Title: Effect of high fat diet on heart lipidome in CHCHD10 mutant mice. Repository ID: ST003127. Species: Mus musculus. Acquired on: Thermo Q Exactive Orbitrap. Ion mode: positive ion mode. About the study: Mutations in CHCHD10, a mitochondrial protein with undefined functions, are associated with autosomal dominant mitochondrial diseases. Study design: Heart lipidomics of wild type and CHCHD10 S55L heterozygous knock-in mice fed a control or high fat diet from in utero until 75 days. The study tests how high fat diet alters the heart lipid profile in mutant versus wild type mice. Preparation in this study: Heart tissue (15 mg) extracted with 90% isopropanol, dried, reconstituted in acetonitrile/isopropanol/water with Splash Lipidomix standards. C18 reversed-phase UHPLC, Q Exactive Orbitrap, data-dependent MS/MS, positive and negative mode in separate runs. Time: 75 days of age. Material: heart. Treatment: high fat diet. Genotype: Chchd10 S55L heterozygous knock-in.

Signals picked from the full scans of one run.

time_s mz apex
1192 767.5779 1.7e6
1192 801.6200 9.1e5
1192 1195.7549 7.3e5
1192 536.1648 3.2e5
1193 534.5244 5.3e6
1193 798.6352 4.5e6
1193 552.5348 3.4e6
1193 641.5140 1.0e6
1193 313.2732 1.0e6
1193 587.5387 1.0e6
1193 643.5275 5.7e5
1193 385.2730 5.3e5
1193 687.5668 5.0e5
1194 750.5376 4.3e6
1194 852.5861 2.8e6
1194 833.6507 2.4e6
1194 610.6243 2.2e6
1194 846.6354 2.1e6
1194 1074.0621 1.3e6
1194 595.5879 9.7e5
1194 1096.0442 8.0e5
1194 868.6048 6.4e5
1194 1169.7379 5.6e5
1195 663.4946 1.7e6
1195 582.5938 1.5e6
1195 575.4906 1.1e6
1195 282.2788 1.0e6
1195 854.5888 8.8e5
1195 667.5291 8.4e5
1195 803.5726 7.7e5
1195 574.5168 6.4e5
1195 546.5246 4.8e5
1195 692.6413 4.2e5
1195 551.6311 4.1e5
1195 943.7195 3.7e5
1195 612.1821 3.0e5
1197 559.5168 3.5e6
1197 581.5723 1.3e6
1197 860.6129 6.7e5
1197 537.3948 6.4e5
1197 724.5636 4.6e5
1197 824.5544 4.5e5
1197 603.5346 4.1e5
1197 536.5311 3.4e5
1197 772.5238 3.0e5
1198 804.5888 4.1e6
1198 852.6463 3.4e6
1198 689.5104 2.4e6
1198 584.5609 1.4e6
1198 798.5391 1.1e6
1198 705.4856 9.8e5
1198 921.5900 9.1e5
1198 596.6088 7.6e5
1198 736.5855 6.9e5
1198 869.6097 3.8e5
1198 281.2945 3.5e5
1198 736.5431 3.4e5
1198 685.4358 3.0e5
1199 808.5825 3.7e6
1199 766.5358 1.2e6
1199 827.6185 1.2e6
1199 785.5914 1.1e6
1199 849.5971 9.5e5
1199 775.6042 9.3e5
1199 895.5721 8.8e5
1199 872.6837 8.5e5
1199 832.5822 7.9e5
1199 775.5451 7.6e5
1199 865.5719 7.0e5
1199 830.5659 3.2e5
1199 748.6115 2.6e5
1200 578.5505 1.3e6
1200 704.5952 6.1e5
1200 732.6091 4.0e5
1200 520.5088 4.0e5
1200 832.6565 3.2e5
1200 718.5369 3.2e5
1200 607.3892 2.7e5
1201 1155.8004 2.6e6
1201 560.5397 1.8e6
1201 816.5249 1.5e6
1201 600.5318 6.8e5
1201 822.5383 6.5e5
1201 637.5554 5.7e5
1201 745.6209 5.5e5
1201 871.6572 3.8e5
1202 731.5769 3.0e6
1202 796.6196 1.4e6
1202 742.5360 1.2e6
1202 792.5892 8.2e5
1202 1177.7803 7.0e5
1202 735.5726 6.8e5
1202 540.5338 6.3e5
1202 1025.7359 6.0e5
1202 717.5889 4.6e5
1202 821.6225 4.6e5
1202 879.6957 4.3e5
1202 622.5401 4.1e5
1202 730.6090 3.6e5
1202 833.6064 3.3e5
